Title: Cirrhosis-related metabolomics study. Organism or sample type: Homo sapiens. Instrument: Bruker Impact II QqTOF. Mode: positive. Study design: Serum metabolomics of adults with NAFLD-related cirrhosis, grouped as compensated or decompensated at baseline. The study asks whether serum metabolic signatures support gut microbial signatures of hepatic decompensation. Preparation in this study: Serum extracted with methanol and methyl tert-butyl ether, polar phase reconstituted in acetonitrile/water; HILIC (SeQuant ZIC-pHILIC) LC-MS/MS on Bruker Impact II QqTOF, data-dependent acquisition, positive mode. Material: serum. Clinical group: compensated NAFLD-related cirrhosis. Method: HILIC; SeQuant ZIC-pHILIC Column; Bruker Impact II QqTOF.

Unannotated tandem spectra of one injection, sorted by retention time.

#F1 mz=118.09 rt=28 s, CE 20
| m/z | rel. int. |
|---|---|
| 72.08 | 100 |

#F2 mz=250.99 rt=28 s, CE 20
| m/z | rel. int. |
|---|---|
| 196.97 | 67 |
| 223.98 | 94 |
| 241.99 | 100 |
| 250.99 | 48 |

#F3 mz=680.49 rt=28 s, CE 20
| m/z | rel. int. |
|---|---|
| 607.40 | 26 |
| 608.41 | 11 |
| 663.46 | 100 |
| 664.47 | 46 |
| 665.47 | 10 |

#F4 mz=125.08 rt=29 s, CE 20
| m/z | rel. int. |
|---|---|
| 84.05 | 60 |
| 125.08 | 100 |

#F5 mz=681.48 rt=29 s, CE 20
| m/z | rel. int. |
|---|---|
| 607.40 | 21 |
| 663.46 | 100 |
| 664.46 | 49 |
| 665.47 | 12 |

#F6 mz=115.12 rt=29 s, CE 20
| m/z | rel. int. |
|---|---|
| 70.07 | 100 |
| 72.08 | 95 |

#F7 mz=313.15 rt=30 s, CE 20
| m/z | rel. int. |
|---|---|
| 91.06 | 100 |
| 149.03 | 22 |
| 311.21 | 25 |

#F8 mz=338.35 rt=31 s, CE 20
| m/z | rel. int. |
|---|---|
| 90.06 | 91 |
| 338.35 | 100 |

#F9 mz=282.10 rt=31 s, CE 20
| m/z | rel. int. |
|---|---|
| 73.03 | 100 |
| 282.11 | 89 |

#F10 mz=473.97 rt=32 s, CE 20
| m/z | rel. int. |
|---|---|
| 473.96 | 100 |

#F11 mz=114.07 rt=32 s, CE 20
| m/z | rel. int. |
|---|---|
| 70.07 | 58 |
| 114.07 | 100 |

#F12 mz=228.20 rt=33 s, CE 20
| m/z | rel. int. |
|---|---|
| 81.07 | 76 |
| 95.09 | 100 |

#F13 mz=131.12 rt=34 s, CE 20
| m/z | rel. int. |
|---|---|
| 86.10 | 100 |

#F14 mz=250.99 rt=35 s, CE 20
| m/z | rel. int. |
|---|---|
| 196.97 | 48 |
| 223.98 | 70 |
| 241.99 | 100 |
| 250.99 | 23 |

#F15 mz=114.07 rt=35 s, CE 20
| m/z | rel. int. |
|---|---|
| 70.07 | 49 |
| 114.07 | 100 |

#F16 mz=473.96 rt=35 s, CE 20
| m/z | rel. int. |
|---|---|
| 464.97 | 84 |
| 473.97 | 100 |

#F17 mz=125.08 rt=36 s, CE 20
| m/z | rel. int. |
|---|---|
| 125.08 | 100 |

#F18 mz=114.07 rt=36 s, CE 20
| m/z | rel. int. |
|---|---|
| 70.07 | 92 |
| 114.07 | 100 |

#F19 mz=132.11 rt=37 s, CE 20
| m/z | rel. int. |
|---|---|
| 86.10 | 100 |
| 89.07 | 30 |

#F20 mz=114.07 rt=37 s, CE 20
| m/z | rel. int. |
|---|---|
| 70.07 | 63 |
| 114.07 | 100 |

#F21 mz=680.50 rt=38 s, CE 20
| m/z | rel. int. |
|---|---|
| 607.40 | 28 |
| 663.46 | 100 |
| 664.47 | 51 |
| 665.47 | 11 |

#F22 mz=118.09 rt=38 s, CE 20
| m/z | rel. int. |
|---|---|
| 72.08 | 100 |

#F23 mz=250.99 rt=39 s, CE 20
| m/z | rel. int. |
|---|---|
| 196.97 | 69 |
| 223.98 | 92 |
| 241.99 | 100 |
| 250.99 | 43 |

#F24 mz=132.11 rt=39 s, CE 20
| m/z | rel. int. |
|---|---|
| 86.10 | 100 |

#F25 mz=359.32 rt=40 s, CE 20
| m/z | rel. int. |
|---|---|
| 163.08 | 100 |

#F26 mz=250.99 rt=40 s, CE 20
| m/z | rel. int. |
|---|---|
| 196.97 | 86 |
| 223.98 | 95 |
| 242.00 | 100 |
| 250.99 | 53 |

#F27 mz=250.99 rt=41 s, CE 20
| m/z | rel. int. |
|---|---|
| 196.97 | 51 |
| 223.98 | 100 |
| 241.99 | 68 |
| 250.99 | 36 |

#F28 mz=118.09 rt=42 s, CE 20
| m/z | rel. int. |
|---|---|
| 72.08 | 100 |

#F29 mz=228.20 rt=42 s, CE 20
| m/z | rel. int. |
|---|---|
| 95.09 | 100 |
| 109.11 | 74 |

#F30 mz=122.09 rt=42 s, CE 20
| m/z | rel. int. |
|---|---|
| 122.10 | 100 |

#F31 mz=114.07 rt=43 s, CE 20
| m/z | rel. int. |
|---|---|
| 70.07 | 97 |
| 114.07 | 100 |

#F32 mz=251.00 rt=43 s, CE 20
| m/z | rel. int. |
|---|---|
| 196.97 | 73 |
| 223.98 | 100 |
| 241.99 | 71 |
| 250.99 | 54 |

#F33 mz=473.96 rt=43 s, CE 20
| m/z | rel. int. |
|---|---|
| 464.97 | 100 |

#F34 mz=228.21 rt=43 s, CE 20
| m/z | rel. int. |
|---|---|
| 95.09 | 100 |
| 109.11 | 77 |

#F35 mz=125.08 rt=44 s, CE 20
| m/z | rel. int. |
|---|---|
| 84.05 | 75 |
| 125.07 | 100 |

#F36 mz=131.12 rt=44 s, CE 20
| m/z | rel. int. |
|---|---|
| 86.10 | 100 |
| 89.07 | 19 |

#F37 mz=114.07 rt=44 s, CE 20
| m/z | rel. int. |
|---|---|
| 70.07 | 76 |
| 114.07 | 100 |

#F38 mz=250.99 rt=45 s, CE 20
| m/z | rel. int. |
|---|---|
| 196.97 | 58 |
| 223.98 | 100 |
| 241.99 | 52 |
| 250.99 | 35 |

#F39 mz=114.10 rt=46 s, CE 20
| m/z | rel. int. |
|---|---|
| 70.07 | 74 |
| 114.07 | 100 |

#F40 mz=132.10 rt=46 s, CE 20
| m/z | rel. int. |
|---|---|
| 86.10 | 100 |

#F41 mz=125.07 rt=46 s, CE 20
| m/z | rel. int. |
|---|---|
| 84.05 | 100 |

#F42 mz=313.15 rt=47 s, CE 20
| m/z | rel. int. |
|---|---|
| 91.06 | 100 |
| 92.06 | 18 |
| 149.03 | 26 |

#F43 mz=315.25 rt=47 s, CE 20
| m/z | rel. int. |
|---|---|
| 91.06 | 100 |
| 149.03 | 34 |
| 315.24 | 37 |

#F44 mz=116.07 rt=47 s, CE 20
| m/z | rel. int. |
|---|---|
| 70.07 | 30 |
| 72.08 | 100 |

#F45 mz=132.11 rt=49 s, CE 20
| m/z | rel. int. |
|---|---|
| 86.10 | 100 |
| 89.08 | 33 |

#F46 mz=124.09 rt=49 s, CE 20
| m/z | rel. int. |
|---|---|
| 84.05 | 100 |

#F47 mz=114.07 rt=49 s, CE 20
| m/z | rel. int. |
|---|---|
| 70.07 | 72 |
| 114.07 | 100 |

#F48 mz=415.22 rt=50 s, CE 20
| m/z | rel. int. |
|---|---|
| 119.09 | 100 |

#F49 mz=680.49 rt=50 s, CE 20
| m/z | rel. int. |
|---|---|
| 607.40 | 35 |
| 608.41 | 11 |
| 663.46 | 100 |
| 664.46 | 43 |
| 665.47 | 13 |

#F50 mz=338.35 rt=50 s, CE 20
| m/z | rel. int. |
|---|---|
| 338.35 | 100 |

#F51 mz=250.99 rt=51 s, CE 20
| m/z | rel. int. |
|---|---|
| 196.97 | 56 |
| 223.98 | 88 |
| 241.99 | 100 |
| 250.99 | 52 |

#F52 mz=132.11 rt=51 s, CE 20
| m/z | rel. int. |
|---|---|
| 86.10 | 100 |
| 89.08 | 29 |

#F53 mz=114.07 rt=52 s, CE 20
| m/z | rel. int. |
|---|---|
| 70.07 | 87 |
| 114.07 | 100 |

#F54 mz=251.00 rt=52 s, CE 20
| m/z | rel. int. |
|---|---|
| 196.97 | 77 |
| 223.98 | 88 |
| 241.99 | 100 |
| 251.00 | 57 |

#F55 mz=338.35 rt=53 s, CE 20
| m/z | rel. int. |
|---|---|
| 90.06 | 77 |
| 338.35 | 100 |

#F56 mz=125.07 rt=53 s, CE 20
| m/z | rel. int. |
|---|---|
| 125.08 | 100 |

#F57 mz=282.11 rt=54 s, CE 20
| m/z | rel. int. |
|---|---|
| 73.03 | 74 |
| 282.11 | 100 |

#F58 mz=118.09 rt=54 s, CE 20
| m/z | rel. int. |
|---|---|
| 72.08 | 100 |

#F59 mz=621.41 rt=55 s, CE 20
| m/z | rel. int. |
|---|---|
| 621.41 | 100 |

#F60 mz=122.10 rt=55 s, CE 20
| m/z | rel. int. |
|---|---|
| 122.10 | 100 |

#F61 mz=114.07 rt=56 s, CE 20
| m/z | rel. int. |
|---|---|
| 70.07 | 71 |
| 114.07 | 100 |

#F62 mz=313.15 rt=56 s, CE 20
| m/z | rel. int. |
|---|---|
| 91.06 | 100 |
| 149.03 | 35 |
| 311.21 | 33 |

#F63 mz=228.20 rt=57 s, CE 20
| m/z | rel. int. |
|---|---|
| 67.06 | 69 |
| 81.07 | 100 |
| 95.09 | 100 |
| 109.11 | 91 |

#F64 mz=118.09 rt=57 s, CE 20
| m/z | rel. int. |
|---|---|
| 72.08 | 100 |

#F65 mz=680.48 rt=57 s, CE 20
| m/z | rel. int. |
|---|---|
| 607.40 | 20 |
| 608.40 | 11 |
| 663.47 | 100 |
| 664.47 | 59 |
| 665.48 | 16 |

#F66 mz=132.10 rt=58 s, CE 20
| m/z | rel. int. |
|---|---|
| 86.10 | 100 |

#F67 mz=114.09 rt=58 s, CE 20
| m/z | rel. int. |
|---|---|
| 70.07 | 63 |
| 114.07 | 100 |

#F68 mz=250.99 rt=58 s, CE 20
| m/z | rel. int. |
|---|---|
| 196.97 | 64 |
| 223.98 | 100 |
| 241.99 | 78 |
| 250.99 | 57 |

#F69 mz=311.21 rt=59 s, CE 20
| m/z | rel. int. |
|---|---|
| 91.06 | 100 |
| 149.03 | 44 |
| 311.21 | 26 |

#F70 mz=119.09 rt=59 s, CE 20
| m/z | rel. int. |
|---|---|
| 72.08 | 100 |

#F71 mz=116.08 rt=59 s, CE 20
| m/z | rel. int. |
|---|---|
| 70.07 | 29 |
| 72.08 | 100 |

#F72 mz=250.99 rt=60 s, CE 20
| m/z | rel. int. |
|---|---|
| 196.97 | 64 |
| 223.98 | 100 |
| 241.99 | 81 |
| 250.99 | 48 |

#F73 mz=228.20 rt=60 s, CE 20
| m/z | rel. int. |
|---|---|
| 67.06 | 52 |
| 81.07 | 59 |
| 95.09 | 100 |
| 109.11 | 70 |

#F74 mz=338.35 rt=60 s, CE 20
| m/z | rel. int. |
|---|---|
| 90.06 | 47 |
| 338.35 | 100 |

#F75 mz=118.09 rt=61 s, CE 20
| m/z | rel. int. |
|---|---|
| 72.08 | 100 |

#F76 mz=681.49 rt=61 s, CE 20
| m/z | rel. int. |
|---|---|
| 607.40 | 26 |
| 663.46 | 100 |
| 664.46 | 62 |
| 665.47 | 18 |

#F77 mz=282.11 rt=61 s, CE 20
| m/z | rel. int. |
|---|---|
| 73.03 | 72 |
| 282.11 | 100 |

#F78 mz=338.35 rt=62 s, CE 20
| m/z | rel. int. |
|---|---|
| 90.06 | 77 |
| 338.35 | 100 |

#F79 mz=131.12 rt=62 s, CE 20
| m/z | rel. int. |
|---|---|
| 86.10 | 100 |

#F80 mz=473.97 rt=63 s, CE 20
| m/z | rel. int. |
|---|---|
| 473.97 | 100 |

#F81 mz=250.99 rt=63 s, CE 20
| m/z | rel. int. |
|---|---|
| 196.97 | 66 |
| 223.98 | 99 |
| 242.00 | 100 |
| 250.99 | 41 |

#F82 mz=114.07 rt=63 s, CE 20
| m/z | rel. int. |
|---|---|
| 70.07 | 76 |
| 114.07 | 100 |

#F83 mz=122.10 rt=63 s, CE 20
| m/z | rel. int. |
|---|---|
| 122.10 | 100 |

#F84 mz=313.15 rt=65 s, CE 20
| m/z | rel. int. |
|---|---|
| 91.06 | 100 |
| 149.03 | 39 |
| 311.21 | 49 |

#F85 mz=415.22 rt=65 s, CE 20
| m/z | rel. int. |
|---|---|
| 119.09 | 100 |

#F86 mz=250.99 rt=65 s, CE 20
| m/z | rel. int. |
|---|---|
| 196.97 | 73 |
| 223.98 | 84 |
| 241.99 | 100 |
| 250.99 | 54 |

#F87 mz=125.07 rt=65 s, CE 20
| m/z | rel. int. |
|---|---|
| 84.05 | 76 |
| 125.08 | 100 |

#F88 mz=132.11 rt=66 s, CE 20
| m/z | rel. int. |
|---|---|
| 86.10 | 100 |

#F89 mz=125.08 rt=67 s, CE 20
| m/z | rel. int. |
|---|---|
| 125.08 | 100 |

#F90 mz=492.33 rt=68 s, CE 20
| m/z | rel. int. |
|---|---|
| 307.11 | 13 |
| 363.18 | 62 |
| 364.18 | 13 |
| 419.24 | 51 |
| 420.24 | 20 |
| 475.30 | 100 |
| 476.31 | 32 |

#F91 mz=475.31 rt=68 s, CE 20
| m/z | rel. int. |
|---|---|
| 363.18 | 100 |
